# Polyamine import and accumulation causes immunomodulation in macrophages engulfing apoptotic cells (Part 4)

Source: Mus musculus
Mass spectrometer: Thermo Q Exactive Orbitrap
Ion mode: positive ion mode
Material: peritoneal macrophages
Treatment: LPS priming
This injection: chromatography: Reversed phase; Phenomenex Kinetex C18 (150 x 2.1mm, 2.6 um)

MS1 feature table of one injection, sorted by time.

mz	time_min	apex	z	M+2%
271.894	3.79	6.3e5	-	-
330.202	3.79	5.9e5	-	-
93.504	3.79	5.2e5	-	-
129.524	3.79	5.2e5	-	-
155.118	3.79	5.1e5	-	-
168.994	3.79	5.1e5	-	-
407.823	3.79	4.5e5	-	-
320.886	3.80	1.2e6	-	-
176.953	3.80	1.0e6	-	-
327.917	3.80	9.4e5	-	-
117.960	3.80	9.4e5	-	-
157.988	3.80	9.4e5	-	-
108.523	3.80	8.8e5	-	-
193.999	3.80	8.5e5	-	-
187.007	3.80	8.3e5	-	-
235.459	3.80	8.3e5	-	-
114.518	3.80	7.8e5	-	-
194.985	3.80	7.5e5	-	-
92.005	3.80	7.0e5	-	-
131.023	3.80	6.9e5	-	-
191.014	3.80	6.8e5	-	-
322.883	3.80	6.7e5	-	-
223.014	3.80	6.1e5	-	-
91.502	3.80	5.5e5	-	-
196.993	3.80	1.2e6	-	-
95.044	3.80	1.2e6	-	-
114.559	3.80	1.1e6	-	-
102.037	3.80	1.0e6	-	-
199.015	3.80	9.1e5	-	-
171.005	3.80	8.6e5	-	-
164.067	3.80	8.4e5	-	-
167.505	3.80	7.8e5	-	-
310.947	3.80	7.6e5	-	-
87.510	3.80	7.5e5	-	-
219.975	3.80	7.0e5	-	-
150.996	3.80	6.9e5	-	-
73.532	3.80	6.5e5	-	-
123.545	3.80	6.4e5	-	-
179.014	3.80	5.0e5	-	-
192.022	3.80	4.7e5	-	-
195.020	3.80	4.6e5	-	-
106.029	3.80	4.6e5	-	-
522.354	3.80	3.7e5	-	-
124.956	3.81	8.3e5	-	-
94.546	3.81	8.3e5	-	-
116.015	3.81	7.5e5	-	-
220.462	3.81	6.3e5	-	-
193.504	3.81	6.0e5	-	-
113.036	3.81	5.8e5	-	-
458.872	3.81	5.5e5	-	-
96.515	3.81	5.3e5	-	-
96.961	3.81	5.0e5	-	-
70.013	3.81	4.6e5	-	-
107.026	3.81	3.8e5	-	-
137.998	3.81	3.6e5	-	-
82.023	3.81	9.7e5	-	-
154.485	3.81	8.9e5	-	-
341.923	3.81	5.8e5	-	-
108.525	3.81	5.5e5	-	-
399.763	3.81	4.9e5	-	-
129.959	3.81	3.8e5	-	-
174.494	3.81	3.5e5	-	-
107.518	3.81	3.1e5	-	-
103.032	3.82	1.1e6	-	-
137.000	3.82	1.0e6	-	-
115.016	3.82	9.4e5	-	-
90.006	3.82	8.4e5	-	-
234.459	3.82	8.2e5	-	-
112.023	3.82	6.8e5	-	-
117.024	3.82	5.8e5	-	-
525.007	3.82	4.3e5	-	-
189.489	3.82	1.0e6	-	-
131.021	3.82	9.7e5	-	-
203.021	3.82	8.8e5	-	-
211.987	3.82	8.2e5	-	-
311.969	3.82	6.8e5	-	-
302.913	3.82	6.5e5	-	-
170.961	3.82	5.7e5	-	-
183.981	3.82	5.4e5	-	-
344.013	3.82	4.9e5	-	-
81.518	3.82	4.4e5	-	-
89.002	3.82	4.2e5	-	-
192.976	3.82	4.0e5	-	-
300.919	3.82	3.1e5	-	-
484.964	3.82	2.9e5	-	-
400.844	3.82	2.6e5	-	-
183.985	3.83	9.3e5	-	-
155.987	3.83	6.6e5	-	-
136.531	3.83	2.9e5	-	-
127.544	3.84	5.4e5	-	-
112.023	3.84	3.5e5	-	-
283.910	3.85	1.1e6	-	-
367.990	3.85	4.4e5	-	-
138.495	3.85	3.3e5	-	-
188.511	3.85	3.1e5	-	-
117.530	3.85	3.0e5	-	-
284.909	3.85	7.1e5	-	-
326.936	3.85	3.1e5	-	-
241.883	3.86	5.9e5	-	-
195.123	3.86	4.7e5	-	-
196.997	3.86	2.9e5	-	-
249.912	3.86	2.6e5	-	-
286.905	3.86	2.6e5	-	-
85.068	3.86	2.0e5	-	-
280.915	3.86	9.6e5	-	-
140.010	3.86	3.3e5	-	-
279.969	3.86	3.0e5	-	-
194.096	3.86	2.9e5	-	-
123.551	3.86	2.0e5	-	-
315.928	3.86	1.9e5	-	-
112.014	3.87	1.7e5	-	-
412.867	3.87	1.5e5	-	-
325.936	3.87	4.9e5	-	-
276.026	3.87	2.1e5	-	-
266.937	3.88	1.0e6	-	-
307.964	3.88	3.9e5	-	-
98.985	3.88	3.3e5	-	-
254.915	3.88	3.0e5	-	-
193.973	3.88	2.2e5	-	-
218.984	3.88	1.7e5	-	-
136.087	3.88	1.7e5	-	-
214.012	3.88	1.7e5	-	-
211.135	3.88	2.9e5	-	-
297.955	3.88	1.9e5	-	-
295.917	3.88	1.6e5	-	-
80.050	3.88	1.2e5	-	-
209.119	3.89	1.7e5	-	-
238.942	3.89	1.3e5	-	-
109.989	3.89	1.5e5	-	-
173.030	3.90	6.2e5	-	-
329.029	3.90	1.6e5	-	-
110.032	3.92	3.1e5	-	-
194.117	3.92	4.1e5	-	-
191.978	3.93	1.4e5	-	-
117.028	3.94	7.4e5	-	-
461.813	3.94	3.1e5	-	-
102.067	3.94	3.0e5	-	-
155.000	3.94	1.7e5	-	-
112.520	3.94	8.1e5	-	-
199.029	3.94	3.6e5	-	-
109.988	3.94	1.7e5	-	-
98.516	3.95	1.9e5	-	-
420.786	3.95	1.2e5	-	-
120.026	3.95	2.2e5	-	-
147.983	3.95	2.0e5	-	-
197.013	3.95	1.4e5	-	-
110.004	3.95	1.3e5	-	-
154.097	3.95	1.3e5	-	-
110.035	3.96	2.9e5	-	-
127.023	3.96	2.6e5	-	-
156.994	3.96	2.1e5	-	-
310.946	3.96	1.2e5	-	-
182.977	3.96	7.9e5	-	-
308.857	3.96	5.5e5	-	-
140.528	3.96	2.8e5	-	-
124.039	3.96	1.5e5	-	-
303.899	3.97	2.0e5	-	-
117.530	3.97	1.2e5	-	-
72.938	3.97	4.2e5	-	-
133.927	3.97	1.8e5	-	-
182.998	3.97	1.6e5	-	-
142.086	3.97	1.4e5	-	-
386.873	3.97	1.3e5	-	-
103.956	3.98	2.9e5	-	-
231.993	3.98	2.2e5	-	-
718.693	3.98	1.2e5	-	-
123.049	3.98	9.9e5	-	-
359.817	3.98	7.8e5	-	-
117.028	3.98	7.6e5	-	-
405.823	3.98	7.3e5	-	-
182.991	3.98	7.1e5	-	-
119.523	3.98	4.7e5	-	-
396.902	3.98	4.3e5	-	-
395.794	3.98	4.2e5	-	-
246.861	3.98	3.9e5	-	-
316.890	3.98	3.6e5	-	-
136.021	3.98	3.5e5	-	-
199.975	3.98	3.4e5	-	-
291.998	3.98	3.2e5	-	-
433.818	3.98	3.1e5	-	-
139.996	3.98	2.5e5	-	-
313.945	3.98	2.5e5	-	-
137.998	3.98	2.4e5	-	-
234.459	3.98	2.3e5	-	-
173.956	3.98	2.1e5	-	-
317.889	3.98	2.1e5	-	-
67.996	3.98	1.9e5	-	-
142.122	3.98	1.8e5	-	-
114.020	3.98	1.7e5	-	-
339.903	3.98	1.7e5	-	-
133.520	3.98	1.7e5	-	-
178.026	3.98	1.6e5	-	-
97.969	3.99	1.1e6	-	-
135.530	3.99	1.1e6	-	-
182.978	3.99	7.6e5	-	-
355.875	3.99	6.2e5	-	-
112.520	3.99	6.0e5	-	-
400.844	3.99	6.0e5	-	-
96.961	3.99	4.1e5	-	-
189.979	3.99	3.0e5	-	-
310.854	3.99	2.9e5	-	-
185.492	3.99	2.7e5	-	-
277.859	3.99	2.6e5	-	-
345.846	3.99	2.6e5	-	-
380.885	3.99	2.4e5	-	-
241.001	3.99	2.4e5	-	-
322.882	3.99	2.3e5	-	-
98.516	3.99	2.2e5	-	-
397.792	3.99	2.0e5	-	-
314.928	3.99	1.8e5	-	-
163.491	3.99	1.6e5	-	-
154.983	3.99	8.5e5	-	-
212.985	3.99	2.5e5	-	-
171.959	3.99	2.2e5	-	-
377.828	3.99	1.7e5	-	-
105.954	3.99	1.6e5	-	-
95.044	3.99	1.5e5	-	-
213.946	3.99	1.5e5	-	-
72.938	4.00	4.4e5	-	-
327.880	4.00	1.9e5	-	-
164.979	4.00	1.8e5	-	-
247.943	4.00	1.7e5	-	-
112.956	4.00	1.7e5	-	-
165.994	4.00	1.4e5	-	-
181.025	4.00	1.2e5	-	-
85.040	4.00	1.2e5	-	-
182.976	4.00	9.0e5	-	-
242.021	4.00	8.5e5	-	-
209.946	4.00	7.9e5	-	-
327.917	4.00	6.3e5	-	-
188.000	4.00	5.7e5	-	-
182.996	4.00	3.7e5	-	-
407.823	4.00	3.4e5	-	-
505.748	4.00	3.1e5	-	-
333.930	4.00	3.0e5	-	-
115.123	4.00	2.6e5	-	-
211.016	4.00	2.5e5	-	-
398.848	4.00	1.8e5	-	-
113.959	4.00	1.8e5	-	-
172.152	4.00	1.4e5	-	-
285.892	4.01	4.5e5	-	-
197.000	4.01	3.9e5	-	-
153.998	4.01	2.8e5	-	-
185.114	4.01	2.7e5	-	-
155.001	4.01	1.8e5	-	-
187.004	4.01	1.7e5	-	-
182.998	4.01	2.1e5	-	-
119.517	4.01	1.8e5	-	-
286.891	4.01	1.8e5	-	-
151.097	4.01	1.3e5	-	-
117.028	4.02	6.7e5	-	-
193.989	4.02	3.1e5	-	-
136.530	4.02	1.7e5	-	-
310.947	4.02	1.4e5	-	-
155.974	4.02	1.3e5	-	-
139.086	4.02	1.1e5	-	-
90.507	4.03	1.2e6	-	-
300.920	4.03	6.1e5	-	-
184.989	4.03	3.7e5	-	-
417.845	4.03	3.0e5	-	-
188.512	4.03	2.3e5	-	-
234.956	4.03	1.1e6	-	-
390.836	4.03	2.7e5	-	-
139.123	4.03	2.2e5	-	-
267.042	4.03	1.9e5	-	-
234.005	4.03	1.9e5	-	-
377.828	4.03	1.5e5	-	-
315.928	4.03	1.5e5	-	-
199.000	4.04	3.4e5	-	-
316.914	4.04	3.2e5	-	-
107.031	4.04	1.9e5	-	-
272.901	4.04	1.9e5	-	-
357.822	4.04	1.7e5	-	-
133.927	4.04	1.4e5	-	-
170.980	4.04	1.4e5	-	-
138.480	4.05	3.0e5	-	-
209.042	4.05	1.6e5	-	-
438.833	4.05	1.4e5	-	-
126.066	4.05	1.4e5	-	-
164.979	4.05	1.3e5	-	-
409.818	4.05	1.3e5	-	-
250.146	4.05	1.2e5	-	-
112.520	4.05	5.3e5	-	-
117.028	4.05	5.3e5	-	-
96.961	4.05	3.6e5	-	-
102.128	4.05	2.0e5	-	-
154.486	4.05	1.6e5	-	-
163.491	4.05	1.4e5	-	-
184.017	4.05	1.3e5	-	-
179.063	4.05	1.2e5	-	-
201.990	4.06	6.7e5	-	-
168.484	4.06	5.4e5	-	-
249.938	4.06	1.6e5	-	-
298.941	4.06	1.4e5	-	-
213.147	4.06	1.1e5	-	-
69.994	4.06	1.0e5	-	-
147.970	4.06	3.2e5	-	-
141.091	4.06	1.3e5	-	-
126.077	4.06	1.2e5	-	-
435.813	4.07	1.9e5	-	-
176.952	4.07	1.1e5	-	-
225.986	4.08	2.3e5	-	-
228.986	4.08	1.6e5	-	-
210.127	4.08	1.1e5	-	-
90.009	4.08	7.6e5	-	-
91.007	4.08	1.5e5	-	-
168.993	4.09	1.3e5	-	-
140.528	4.09	1.0e5	-	-
388.843	4.09	1.9e5	-	-
201.983	4.09	1.8e5	-	-
271.894	4.09	1.4e5	-	-
122.060	4.09	1.2e5	-	-
241.998	4.09	1.2e5	-	-
68.994	4.10	1.2e6	-	-
154.985	4.10	4.5e5	-	-
170.980	4.10	1.8e5	-	-
220.935	4.10	1.7e5	-	-
297.916	4.10	1.7e5	-	-
218.983	4.10	1.4e5	-	-
101.060	4.10	1.0e5	-	-
110.017	4.11	1.2e6	-	-
171.959	4.11	1.3e5	-	-
134.118	4.11	1.3e5	-	-
190.993	4.11	3.4e5	-	-
80.050	4.11	1.4e5	-	-
112.956	4.12	1.4e5	-	-
317.899	4.12	1.3e5	-	-
136.087	4.12	1.2e5	-	-
140.082	4.12	1.0e5	-	-
294.862	4.13	6.3e5	-	-
258.885	4.13	3.3e5	-	-
302.895	4.13	3.1e5	-	-
184.961	4.13	2.5e5	-	-
277.965	4.13	2.3e5	-	-
349.017	4.13	2.1e5	-	-
211.003	4.13	1.9e5	-	-
193.973	4.13	1.8e5	-	-
228.019	4.13	1.7e5	-	-
297.029	4.13	1.3e5	-	-
170.469	4.13	1.3e5	-	-
196.039	4.13	1.2e5	-	-
167.042	4.13	1.2e5	-	-
299.912	4.14	1.0e6	-	-
197.992	4.14	9.5e5	-	-
111.985	4.14	6.1e5	-	-
218.033	4.14	2.2e5	-	-
189.959	4.14	2.1e5	-	-
245.993	4.14	2.0e5	-	-
306.892	4.14	1.8e5	-	-
332.885	4.14	1.6e5	-	-
313.945	4.14	1.1e5	-	-
85.040	4.14	1.0e5	-	-
95.050	4.14	1.0e5	-	-
288.918	4.14	2.5e5	-	-
424.948	4.14	1.3e5	-	-
156.976	4.15	1.4e5	-	-
217.998	4.15	1.0e6	-	-
167.982	4.15	3.8e5	-	-
296.859	4.15	2.6e5	-	-
157.097	4.15	1.2e5	-	-
221.993	4.15	1.1e5	-	-
179.063	4.15	1.1e5	-	-
129.102	4.15	9.4e4	-	-
303.883	4.16	5.3e5	-	-
169.997	4.16	4.0e5	-	-
232.998	4.16	4.1e5	-	-
111.067	4.16	1.1e5	-	-
110.017	4.17	8.7e5	-	-
113.960	4.17	1.1e5	-	-
250.146	4.17	1.0e5	-	-
83.064	4.18	6.4e5	-	-
347.012	4.18	1.2e5	-	-
71.061	4.18	7.9e4	-	-
332.922	4.18	2.2e5	-	-
236.938	4.18	2.1e5	-	-
260.924	4.18	1.9e5	-	-
126.955	4.18	1.4e5	-	-
247.943	4.18	1.2e5	-	-
127.050	4.18	1.1e5	-	-
171.034	4.18	9.6e4	-	-
404.815	4.19	8.6e5	-	-
214.003	4.19	2.9e5	-	-
449.813	4.19	2.6e5	-	-
190.003	4.19	2.3e5	-	-
402.820	4.19	1.8e5	-	-
333.917	4.19	1.2e5	-	-
94.066	4.19	3.1e5	-	-
182.998	4.19	1.5e5	-	-
155.001	4.19	1.4e5	-	-
187.988	4.19	8.2e4	-	-
277.023	4.20	1.8e5	-	-
127.967	4.20	1.6e5	-	-
187.959	4.20	1.3e5	-	-
116.036	4.20	1.2e5	-	-
127.023	4.20	1.1e5	-	-
280.021	4.20	2.6e5	-	-
117.935	4.20	1.7e5	-	-
251.023	4.21	2.0e5	-	-
119.518	4.22	1.1e5	-	-
144.138	4.22	9.6e4	-	-
